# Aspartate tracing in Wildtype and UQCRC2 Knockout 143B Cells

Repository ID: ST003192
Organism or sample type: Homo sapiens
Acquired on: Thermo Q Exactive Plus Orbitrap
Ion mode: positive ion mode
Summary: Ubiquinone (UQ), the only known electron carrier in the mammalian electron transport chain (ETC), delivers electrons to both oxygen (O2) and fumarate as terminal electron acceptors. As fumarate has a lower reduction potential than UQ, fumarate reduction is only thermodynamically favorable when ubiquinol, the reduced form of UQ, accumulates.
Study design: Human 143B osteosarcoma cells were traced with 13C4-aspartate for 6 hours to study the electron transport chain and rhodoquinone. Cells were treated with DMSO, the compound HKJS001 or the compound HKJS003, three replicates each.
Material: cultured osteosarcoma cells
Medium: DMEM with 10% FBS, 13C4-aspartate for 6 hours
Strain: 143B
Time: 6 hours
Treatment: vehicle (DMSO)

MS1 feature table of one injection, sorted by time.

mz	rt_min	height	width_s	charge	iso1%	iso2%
79.025	4.00	7.3e4	44	-	-	-
97.040	4.00	3.6e4	13	-	-	-
141.102	4.00	3.5e4	29	-	-	-
92.071	4.02	4.0e4	48	-	-	-
165.102	4.02	3.8e4	29	-	-	-
476.306	4.02	3.2e4	26	-	-	-
206.117	4.02	3.1e4	13	-	-	-
212.085	4.05	1.2e5	77	-	-	-
180.138	4.05	5.7e4	144	-	-	-
220.169	4.05	4.0e4	28	-	-	-
165.091	4.05	3.6e4	13	-	-	-
104.037	4.05	3.6e4	15	-	-	-
275.091	4.05	3.5e4	19	-	-	-
137.025	4.05	3.5e4	20	-	-	-
185.117	4.05	2.8e4	9	-	-	-
161.132	4.07	4.6e4	73	-	-	-
338.341	4.07	4.4e4	20	-	-	-
271.226	4.07	4.3e4	60	-	-	-
217.107	4.07	4.0e4	33	-	-	-
198.112	4.07	3.3e4	26	-	-	-
231.134	4.07	3.2e4	9	-	-	-
79.024	4.10	7.8e4	33	-	-	-
295.226	4.10	4.7e4	48	-	-	-
212.033	4.10	4.5e4	63	-	-	-
663.452	4.10	4.4e4	28	-	-	-
479.192	4.10	4.0e4	7	-	-	-
144.927	4.10	3.7e4	32	-	-	-
186.149	4.10	3.5e4	22	-	-	-
708.510	4.10	3.0e4	12	-	-	-
192.159	4.12	3.6e4	15	-	-	-
252.144	4.12	2.9e4	13	-	-	-
88.073	4.14	7.7e4	16	-	-	-
128.954	4.14	6.2e4	44	-	-	-
250.201	4.14	4.7e4	32	-	-	-
187.108	4.14	4.0e4	13	-	-	-
274.140	4.14	2.7e4	12	-	-	-
171.185	4.17	5.6e4	36	-	-	-
121.101	4.17	3.5e4	9	-	-	-
156.981	4.17	2.4e4	9	-	-	-
335.105	4.19	1.0e5	28	-	-	-
612.181	4.19	5.7e4	158	-	-	-
185.082	4.19	3.0e4	15	-	-	-
304.190	4.22	4.6e4	73	-	-	-
197.128	4.22	4.0e4	19	-	-	-
121.029	4.22	2.6e4	10	-	-	-
267.195	4.24	4.5e4	32	-	-	-
137.025	4.24	3.7e4	12	-	-	-
105.111	4.24	3.1e4	13	-	-	-
134.118	4.27	4.1e4	27	-	-	-
235.205	4.27	3.7e4	38	-	-	-
124.042	4.27	3.2e4	15	-	-	-
233.173	4.27	3.1e4	7	-	-	-
234.185	4.29	5.9e4	126	-	-	-
244.097	4.29	4.3e4	13	-	-	-
120.066	4.29	3.5e4	12	-	-	-
206.190	4.29	3.2e4	15	-	-	-
212.080	4.31	4.9e4	19	-	-	-
203.102	4.31	4.2e4	13	-	-	-
75.094	4.31	4.0e4	35	-	-	-
184.133	4.31	3.8e4	15	-	-	-
173.165	4.31	3.6e4	22	-	-	-
281.247	4.31	3.5e4	12	-	-	-
124.052	4.31	2.8e4	9	-	-	-
260.160	4.34	5.8e4	17	-	-	-
151.086	4.34	5.1e4	78	-	-	-
89.073	4.34	4.3e4	41	-	-	-
76.076	4.34	4.1e4	16	-	-	-
95.049	4.34	4.0e4	15	-	-	-
247.227	4.34	3.0e4	16	-	-	-
182.009	4.36	6.9e4	364	-	-	-
369.149	4.36	5.7e4	32	-	-	-
209.154	4.36	4.5e4	73	-	-	-
249.185	4.36	4.5e4	47	-	-	-
177.127	4.36	4.3e4	16	-	-	-
231.134	4.36	3.8e4	9	-	-	-
186.149	4.36	3.7e4	16	-	-	-
192.986	4.39	2.3e5	16	-	-	-
128.107	4.39	8.3e4	393	-	-	-
127.087	4.39	7.2e4	161	-	-	-
137.096	4.39	6.6e4	52	-	-	-
256.175	4.39	5.4e4	67	-	-	-
286.958	4.39	4.3e4	80	-	-	-
210.112	4.39	3.6e4	35	-	-	-
239.981	4.41	2.1e5	16	-	-	-
105.954	4.41	7.6e4	14	-	-	-
200.164	4.41	7.3e4	84	-	-	-
132.065	4.41	6.4e4	19	-	-	-
141.138	4.41	6.0e4	28	-	-	-
365.067	4.41	5.5e4	10	-	-	-
206.154	4.41	4.7e4	77	-	-	-
115.123	4.41	4.3e4	14	-	-	-
206.117	4.41	3.3e4	13	-	-	-
241.979	4.43	8.5e4	17	-	-	-
429.029	4.43	6.6e4	13	-	-	-
251.185	4.43	4.3e4	27	-	-	-
214.159	4.43	4.3e4	23	-	-	-
346.073	4.43	4.2e4	22	-	-	-
139.086	4.43	4.2e4	35	-	-	-
220.100	4.46	1.6e5	20	-	-	-
198.128	4.46	7.7e4	12	-	-	-
